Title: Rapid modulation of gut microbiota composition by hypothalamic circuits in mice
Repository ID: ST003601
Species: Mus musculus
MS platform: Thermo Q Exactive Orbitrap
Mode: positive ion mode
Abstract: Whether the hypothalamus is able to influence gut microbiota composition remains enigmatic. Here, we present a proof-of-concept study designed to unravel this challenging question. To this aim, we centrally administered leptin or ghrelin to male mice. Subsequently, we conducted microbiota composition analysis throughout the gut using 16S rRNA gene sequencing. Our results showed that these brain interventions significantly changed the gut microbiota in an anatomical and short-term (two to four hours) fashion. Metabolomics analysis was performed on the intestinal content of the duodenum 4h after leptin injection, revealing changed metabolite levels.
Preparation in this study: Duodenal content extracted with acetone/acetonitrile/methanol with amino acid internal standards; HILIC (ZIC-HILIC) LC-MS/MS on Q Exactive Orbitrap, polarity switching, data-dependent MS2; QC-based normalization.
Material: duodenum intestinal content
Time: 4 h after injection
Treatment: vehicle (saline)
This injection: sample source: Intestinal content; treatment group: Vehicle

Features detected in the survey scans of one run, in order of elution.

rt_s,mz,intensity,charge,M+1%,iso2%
1076,282.2787,8.9e4,-,-,-
1076,332.1923,7.4e4,-,-,-
1076,97.0635,4.5e4,-,-,-
1079,513.3084,7.4e4,-,-,-
1082,151.6255,7.5e5,2,17,-
1082,520.5086,3.3e5,-,-,-
1082,319.1972,1.2e5,-,-,-
1082,426.3211,1.0e5,-,-,-
1082,269.1071,7.8e4,-,-,-
1082,380.3264,4.6e4,-,-,-
1082,178.1056,3.7e4,-,-,-
1085,287.2438,1.4e6,1,15,-
1085,144.9821,1.1e6,-,-,-
1085,141.1134,5.5e5,-,-,-
1085,275.1710,3.4e5,-,-,-
1085,144.1257,2.6e5,-,-,-
1085,298.1482,2.5e5,-,-,-
1085,352.2956,1.1e5,-,-,-
1085,180.1019,1.0e5,-,-,-
1085,128.1070,9.8e4,-,-,-
1085,137.1034,9.4e4,-,-,-
1085,400.2953,6.3e4,-,-,-
1085,297.1531,5.8e4,-,-,-
1085,105.0699,3.8e4,-,-,-
1085,167.0832,3.7e4,-,-,-
1085,148.0797,3.5e4,-,-,-
1089,74.0601,1.5e6,-,-,-
1089,170.1651,9.4e5,1,10,-
1089,291.1845,8.3e5,-,-,-
1089,232.1402,4.7e5,-,-,-
1089,349.2078,3.0e5,-,-,-
1089,244.2017,4.1e4,-,-,-
1092,199.1428,4.0e5,-,-,-
1092,202.1912,1.7e5,-,-,-
1092,305.1814,1.7e5,-,-,-
1092,190.1315,9.2e4,-,-,-
1092,172.1081,5.4e4,-,-,-
1092,327.1633,3.6e4,-,-,-
1092,176.1029,3.5e4,-,-,-
1092,506.4923,3.5e4,-,-,-
1095,123.0552,7.1e5,-,-,-
1095,114.0620,3.9e5,-,-,-
1095,84.0574,3.7e5,1,7,-
1095,83.0579,3.5e5,-,-,-
1095,240.1315,1.8e5,-,-,-
1095,146.1175,8.0e4,-,-,-
1095,345.2129,5.6e4,-,-,-
1095,250.1217,4.8e4,-,-,-
1095,347.2030,4.8e4,-,-,-
1098,218.1498,1.2e6,1,9,-
1105,289.1614,2.4e5,-,-,-
1105,303.1771,1.8e5,-,-,-
1105,521.5121,1.4e5,-,-,-
1105,363.1978,6.5e4,-,-,-
1105,433.2400,4.0e4,-,-,-
1108,291.1845,8.9e5,1,9,-
1108,144.1019,4.2e5,-,-,-
1108,270.1420,3.8e5,-,-,-
1108,169.1425,1.3e5,-,-,-
1108,103.0865,8.7e4,-,-,-
1108,292.1238,7.4e4,-,-,-
1111,141.1134,5.4e5,-,-,-
1111,204.1342,4.3e5,-,-,-
1111,139.0977,2.6e5,-,-,-
1111,173.0784,2.3e5,-,-,-
1111,114.0342,1.3e5,-,-,-
1111,319.1719,7.5e4,-,-,-
1111,122.0710,5.6e4,-,-,-
1111,81.0482,4.0e4,-,-,-
1111,631.3148,4.0e4,-,-,-
1111,572.2412,3.4e4,-,-,-
1114,158.0963,8.8e4,-,-,-
1114,226.1162,7.3e4,-,-,-
1114,154.0722,6.0e4,-,-,-
1114,314.1454,5.7e4,-,-,-
1114,377.2985,3.7e4,-,-,-
1117,150.0583,1.0e6,-,-,-
1117,144.9821,1.0e6,-,-,-
1117,262.1507,9.6e5,1,9,-
1117,246.1559,3.2e5,-,-,-
1117,118.0662,2.1e5,-,-,-
1117,284.1326,1.0e5,-,-,-
1117,114.1276,6.4e4,-,-,-
1117,142.0862,4.7e4,-,-,-
1117,175.1160,3.9e4,-,-,-
1117,128.1432,3.4e4,-,-,-
1124,206.1518,1.8e5,2,32,-
1124,261.1554,1.6e5,-,-,-
1124,283.1372,4.9e4,-,-,-
1127,218.1497,3.8e5,-,-,-
1127,275.1710,1.5e5,-,-,-
1127,114.0985,1.3e5,-,-,-
1127,83.0804,1.3e5,-,-,-
1127,202.1914,6.6e4,-,-,-
1127,297.1530,5.2e4,-,-,-
1127,267.1714,3.3e4,-,-,-
1130,175.1440,9.4e4,-,-,-
1130,226.1548,4.9e4,-,-,-
1130,114.0782,4.1e4,-,-,-
1130,83.0681,4.0e4,-,-,-
1134,246.1807,9.9e4,-,-,-
1134,349.1825,6.6e4,-,-,-
1134,629.2628,3.8e4,-,-,-
1137,116.0705,1.8e6,-,-,-
1137,150.0583,1.2e6,-,-,-
1137,104.0706,1.0e6,-,-,-
1137,122.0844,8.2e5,-,-,-
1137,234.1446,4.7e5,-,-,-
1137,130.1338,1.0e5,-,-,-
1137,256.1264,1.0e5,-,-,-
1137,169.0971,5.1e4,-,-,-
1140,130.1590,1.0e6,-,-,-
1140,123.0552,7.5e5,-,-,-
1140,83.0406,1.2e5,-,-,-
1140,110.0600,1.0e5,-,-,-
1140,170.1287,4.4e4,-,-,-
1140,153.1021,4.0e4,-,-,-
1143,156.1495,2.2e5,-,-,-
1150,66.0340,1.9e5,-,-,-
1150,156.1131,4.4e4,-,-,-
1153,114.0623,3.1e5,-,-,-
1153,69.0448,1.8e5,-,-,-
1153,109.0761,1.1e5,-,-,-
1153,146.0923,7.0e4,-,-,-
1153,230.1861,7.0e4,-,-,-
1153,192.9763,3.7e4,-,-,-
1153,140.1069,3.5e4,-,-,-
1156,137.0458,1.8e6,-,-,-
1156,74.0601,1.5e6,-,-,-
1156,114.0625,3.3e5,-,-,-
1156,125.0709,2.4e5,-,-,-
1156,118.0661,2.2e5,-,-,-
1156,131.1179,9.3e4,-,-,-
1156,190.9792,8.2e4,-,-,-
1156,117.1023,5.4e4,-,-,-
1156,126.0914,5.3e4,-,-,-
1156,126.1277,4.4e4,-,-,-
1156,150.0774,4.1e4,-,-,-
1156,190.1074,3.3e4,-,-,-
1156,395.7151,3.3e4,-,-,-
1162,144.1495,2.1e5,-,-,-
1162,83.0399,1.3e5,-,-,-
1162,127.1229,4.2e4,-,-,-
1166,130.1590,1.1e6,-,-,-
1166,88.0757,1.1e6,-,-,-
1166,79.9897,5.6e5,-,-,-
1166,141.1134,5.4e5,-,-,-
1166,123.9408,2.4e5,-,-,-
1166,151.0964,1.9e5,-,-,-
1166,165.9254,9.8e4,-,-,-
1166,110.0599,9.8e4,-,-,-
1166,210.1575,8.7e4,-,-,-
1166,143.1542,5.2e4,-,-,-
1166,758.5674,3.8e4,-,-,-
1169,144.9821,1.3e6,-,-,-
1169,171.1491,6.6e5,1,8,-
1169,129.0658,1.9e5,-,-,-
1169,189.1729,1.1e5,-,-,-
1169,238.0991,7.9e4,-,-,-
1169,506.4923,4.0e4,-,-,-
1169,200.9964,3.9e4,-,-,-
1169,138.0549,3.6e4,-,-,-
1169,228.0073,3.5e4,-,-,-
1169,166.1225,3.5e4,-,-,-
1169,425.3365,3.3e4,-,-,-
1172,161.1647,1.4e5,-,-,-
1172,160.1331,4.1e4,-,-,-
1182,82.9449,3.8e4,-,-,-
1185,142.9480,7.3e4,-,-,-
1185,208.9182,6.6e4,-,-,-
1185,277.9216,6.0e4,-,-,-
1185,141.0480,4.0e4,-,-,-
1188,130.1590,1.0e6,-,-,-
1188,131.1291,4.3e5,-,-,-
1188,83.0811,1.1e5,-,-,-
1188,114.0998,7.7e4,-,-,-
1188,121.9744,5.4e4,-,-,-
1191,88.0757,1.0e6,-,-,-
1191,83.0404,1.3e5,-,-,-
1191,535.2935,5.7e4,2,51,-
1195,192.9444,1.9e5,-,-,-
1195,250.9026,3.6e4,-,-,-
1198,81.0425,8.3e4,-,-,-
1198,136.0870,6.2e4,-,-,-
1198,165.1022,4.7e4,-,-,-
1198,184.1080,3.4e4,-,-,-
1198,226.1646,3.3e4,-,-,-
1201,113.0841,9.3e4,-,-,-
1201,134.0691,5.7e4,-,-,-
1207,103.1230,7.5e4,-,-,-
1220,130.1590,1.0e6,-,-,-
1220,84.0574,4.0e5,-,-,-
1220,181.9881,2.2e5,-,-,-
1220,196.0038,5.8e4,-,-,-
1224,115.0695,1.6e6,1,2,-
1224,104.0706,8.5e5,1,4,-
1224,141.1134,4.4e5,-,-,-
1224,76.0757,2.6e5,-,-,-
1224,159.1491,2.1e5,-,-,-
1224,118.0661,1.5e5,-,-,-
